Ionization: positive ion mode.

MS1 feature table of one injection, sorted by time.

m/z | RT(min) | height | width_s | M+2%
140.945 | 10.55 | 4.4e0 | 2 | -
124.952 | 10.55 | 4.1e0 | 4 | -
159.975 | 10.55 | 1.5e1 | 7 | -
130.014 | 10.55 | 6.1e0 | 4 | -
102.134 | 10.55 | 3.0e0 | 5 | -
390.096 | 10.55 | 2.0e0 | 5 | -
241.889 | 10.56 | 2.3e1 | 5 | -
165.982 | 10.56 | 8.1e0 | 3 | -
732.296 | 10.57 | 9.1e0 | 5 | -
143.965 | 10.58 | 2.6e1 | 4 | -
101.064 | 10.58 | 1.1e1 | 6 | -
287.625 | 10.58 | 4.3e0 | 4 | -
213.887 | 10.58 | 3.4e0 | 6 | -
275.887 | 10.60 | 6.1e0 | 4 | -
102.093 | 10.60 | 7.1e0 | 4 | -
125.969 | 10.60 | 5.1e0 | 5 | -
113.014 | 10.61 | 1.2e1 | 4 | -
223.984 | 10.61 | 7.1e0 | 4 | -
131.977 | 10.61 | 4.1e0 | 5 | -
169.978 | 10.62 | 1.4e1 | 6 | -
242.896 | 10.62 | 9.7e0 | 5 | -
139.991 | 10.64 | 3.4e1 | 11 | -
101.509 | 10.64 | 9.1e0 | 4 | -
695.398 | 10.65 | 1.5e1 | 6 | -
171.995 | 10.65 | 1.1e1 | 5 | -
497.318 | 10.65 | 9.1e0 | 5 | -
115.967 | 10.65 | 2.5e1 | 4 | -
111.522 | 10.66 | 2.4e1 | 17 | -
158.005 | 10.66 | 1.4e1 | 5 | -
159.966 | 10.66 | 1.0e1 | 7 | -
701.360 | 10.66 | 7.1e0 | 8 | -
101.014 | 10.66 | 4.3e0 | 4 | -
275.892 | 10.66 | 4.1e0 | 7 | -
124.963 | 10.67 | 5.1e0 | 3 | -
114.077 | 10.67 | 3.0e0 | 3 | -
140.996 | 10.68 | 1.8e1 | 5 | -
169.985 | 10.69 | 1.6e1 | 5 | -
113.511 | 10.69 | 3.0e0 | 3 | -
699.375 | 10.70 | 2.6e1 | 5 | -
145.931 | 10.70 | 1.8e1 | 5 | -
700.366 | 10.70 | 1.0e1 | 5 | -
117.960 | 10.70 | 9.1e0 | 4 | -
730.285 | 10.71 | 3.4e1 | 6 | -
113.018 | 10.71 | 2.0e1 | 7 | -
154.993 | 10.71 | 1.9e1 | 4 | -
303.886 | 10.71 | 9.1e0 | 7 | -
112.961 | 10.71 | 1.3e1 | 8 | -
102.015 | 10.71 | 6.1e0 | 3 | -
125.983 | 10.71 | 3.1e0 | 3 | -
154.987 | 10.72 | 2.3e1 | 9 | -
111.519 | 10.73 | 2.3e1 | 8 | -
143.966 | 10.73 | 2.2e1 | 9 | -
243.890 | 10.73 | 1.9e1 | 4 | -
169.980 | 10.73 | 1.8e1 | 5 | -
117.936 | 10.73 | 6.1e0 | 3 | -
453.237 | 10.73 | 3.0e0 | 5 | -
286.133 | 10.74 | 5.1e0 | 3 | -
101.101 | 10.74 | 4.1e0 | 4 | -
100.966 | 10.74 | 3.0e0 | 5 | -
146.985 | 10.75 | 5.1e0 | 3 | -
303.891 | 10.76 | 1.2e1 | 4 | -
284.905 | 10.76 | 6.1e0 | 3 | -
112.517 | 10.76 | 1.5e1 | 6 | -
110.978 | 10.76 | 3.0e0 | 6 | -
699.362 | 10.77 | 1.9e1 | 5 | -
100.010 | 10.77 | 8.6e0 | 3 | -
730.296 | 10.78 | 3.1e1 | 3 | -
130.008 | 10.78 | 7.4e0 | 7 | -
208.941 | 10.78 | 3.0e0 | 2 | -
617.265 | 10.79 | 9.1e0 | 3 | -
144.957 | 10.80 | 4.1e0 | 7 | -
241.893 | 10.81 | 2.7e1 | 4 | -
144.985 | 10.81 | 7.1e0 | 6 | -
113.521 | 10.81 | 4.1e0 | 4 | -
101.967 | 10.81 | 3.0e0 | 3 | -
187.952 | 10.82 | 6.6e0 | 4 | -
258.895 | 10.82 | 1.3e1 | 4 | -
101.078 | 10.84 | 5.1e0 | 6 | -
159.963 | 10.85 | 1.2e1 | 3 | -
145.930 | 10.86 | 6.1e0 | 5 | -
182.981 | 10.87 | 2.5e1 | 10 | -
333.147 | 10.87 | 6.4e0 | 5 | -
109.973 | 10.87 | 3.0e0 | 6 | -
112.518 | 10.87 | 1.7e1 | 8 | -
165.985 | 10.87 | 1.2e1 | 10 | -
111.832 | 10.87 | 2.0e0 | 6 | -
274.855 | 10.89 | 8.1e0 | 7 | -
185.988 | 10.89 | 6.1e0 | 2 | -
102.128 | 10.90 | 6.1e0 | 3 | -
169.981 | 10.91 | 1.3e1 | 4 | -
114.974 | 10.91 | 1.0e1 | 7 | -
110.961 | 10.91 | 2.0e0 | 5 | -
176.978 | 10.92 | 3.0e0 | 5 | -
130.972 | 10.93 | 3.2e1 | 4 | -
184.991 | 10.93 | 2.8e1 | 9 | -
113.015 | 10.93 | 1.5e1 | 4 | -
270.880 | 10.93 | 3.7e0 | 4 | -
115.968 | 10.93 | 2.2e1 | 6 | -
117.966 | 10.94 | 1.2e1 | 3 | -
146.975 | 10.95 | 3.0e0 | 3 | -
469.241 | 10.96 | 9.7e0 | 4 | -
349.141 | 10.96 | 3.0e0 | 3 | -
102.012 | 10.97 | 4.9e0 | 4 | -
130.013 | 10.98 | 9.1e0 | 6 | -
153.011 | 10.98 | 4.1e0 | 4 | -
101.510 | 10.98 | 9.1e0 | 8 | -
138.991 | 10.98 | 5.1e0 | 5 | -
149.947 | 10.98 | 5.1e0 | 3 | -
109.523 | 10.98 | 3.0e0 | 4 | -
477.301 | 10.98 | 2.0e0 | 4 | -
111.521 | 10.99 | 2.7e1 | 15 | -
505.257 | 10.99 | 2.6e1 | 8 | -
187.962 | 10.99 | 6.1e0 | 6 | -
147.965 | 10.99 | 4.1e0 | 5 | -
334.246 | 11.00 | 2.1e1 | 5 | -
112.961 | 11.00 | 1.1e1 | 3 | -
100.012 | 11.00 | 9.1e0 | 7 | -
242.895 | 11.00 | 7.7e0 | 3 | -
334.252 | 11.01 | 2.4e1 | 7 | -
143.958 | 11.01 | 2.3e1 | 6 | -
115.966 | 11.02 | 2.4e1 | 17 | -
156.993 | 11.02 | 9.2e0 | 7 | -
147.940 | 11.02 | 2.9e0 | 4 | -
101.510 | 11.04 | 9.1e0 | 3 | -
127.969 | 11.04 | 7.1e0 | 3 | -
487.252 | 11.04 | 1.5e1 | 5 | -
112.964 | 11.04 | 1.0e1 | 4 | -
114.019 | 11.05 | 8.1e0 | 3 | -
102.129 | 11.05 | 3.0e0 | 4 | -
282.914 | 11.06 | 6.1e0 | 5 | -
110.517 | 11.06 | 5.1e0 | 4 | -
351.146 | 11.06 | 5.1e0 | 6 | -
102.036 | 11.07 | 6.4e0 | 4 | -
145.932 | 11.08 | 9.4e0 | 8 | -
117.954 | 11.08 | 8.9e0 | 4 | -
139.024 | 11.08 | 6.1e0 | 4 | -
186.960 | 11.09 | 3.6e1 | 5 | -
111.984 | 11.09 | 2.2e1 | 4 | -
159.973 | 11.09 | 1.6e1 | 2 | -
108.968 | 11.09 | 5.1e0 | 4 | -
101.972 | 11.09 | 2.6e0 | 3 | -
112.518 | 11.09 | 1.7e1 | 5 | -
138.977 | 11.09 | 5.1e0 | 5 | -
182.984 | 11.11 | 2.3e1 | 4 | -
149.139 | 11.11 | 3.0e0 | 5 | -
158.002 | 11.12 | 1.3e1 | 4 | -
102.096 | 11.12 | 5.1e0 | 8 | -
633.203 | 11.13 | 2.0e1 | 3 | -
353.272 | 11.13 | 1.2e1 | 3 | -
103.958 | 11.14 | 4.1e0 | 3 | -
163.967 | 11.15 | 4.1e0 | 4 | -
505.265 | 11.15 | 2.1e1 | 6 | -
240.099 | 11.15 | 8.5e0 | 6 | -
109.022 | 11.15 | 3.0e0 | 4 | -
159.963 | 11.16 | 1.3e1 | 9 | -
506.256 | 11.18 | 5.1e0 | 6 | -
408.771 | 11.18 | 3.0e0 | 5 | -
487.252 | 11.19 | 1.5e1 | 5 | -
114.968 | 11.19 | 8.1e0 | 6 | -
558.179 | 11.19 | 7.1e0 | 3 | -
171.992 | 11.20 | 8.1e0 | 5 | -
110.528 | 11.20 | 6.1e0 | 5 | -
169.983 | 11.20 | 1.7e1 | 8 | -
131.941 | 11.20 | 5.1e0 | 4 | -
353.271 | 11.22 | 3.5e1 | 5 | -
158.006 | 11.22 | 1.3e1 | 5 | -
569.229 | 11.22 | 6.1e0 | 5 | -
281.098 | 11.22 | 4.1e0 | 2 | -
391.288 | 11.22 | 3.0e0 | 5 | -
182.977 | 11.24 | 2.6e1 | 5 | -
261.229 | 11.24 | 1.2e1 | 7 | -
199.993 | 11.24 | 6.1e0 | 7 | -
102.010 | 11.24 | 5.8e0 | 4 | -
111.705 | 11.24 | 3.0e0 | 3 | -
112.519 | 11.25 | 1.6e1 | 11 | -
143.956 | 11.25 | 1.3e1 | 4 | -
636.216 | 11.25 | 9.1e0 | 3 | -
101.507 | 11.25 | 8.1e0 | 12 | -
188.990 | 11.25 | 7.1e0 | 3 | -
182.985 | 11.26 | 3.0e1 | 5 | -
143.964 | 11.26 | 2.5e1 | 5 | -
497.313 | 11.26 | 1.1e1 | 5 | -
470.232 | 11.26 | 8.1e0 | 3 | -
469.111 | 11.26 | 6.1e0 | 5 | -
115.965 | 11.26 | 2.0e1 | 4 | -
130.018 | 11.26 | 9.1e0 | 4 | -
523.293 | 11.27 | 1.4e1 | 5 | -
489.271 | 11.28 | 1.2e1 | 6 | -
241.890 | 11.29 | 3.1e1 | 7 | -
130.011 | 11.29 | 1.2e1 | 4 | -
260.222 | 11.29 | 4.1e0 | 4 | -
505.255 | 11.30 | 3.1e1 | 8 | -
184.990 | 11.31 | 3.1e1 | 13 | -
149.027 | 11.31 | 3.0e0 | 5 | -
559.186 | 11.31 | 1.5e1 | 6 | -
143.959 | 11.32 | 2.1e1 | 5 | -
115.971 | 11.32 | 1.9e1 | 4 | -
141.001 | 11.32 | 1.6e1 | 6 | -
126.969 | 11.33 | 5.1e0 | 5 | -
619.248 | 11.34 | 1.3e1 | 3 | -
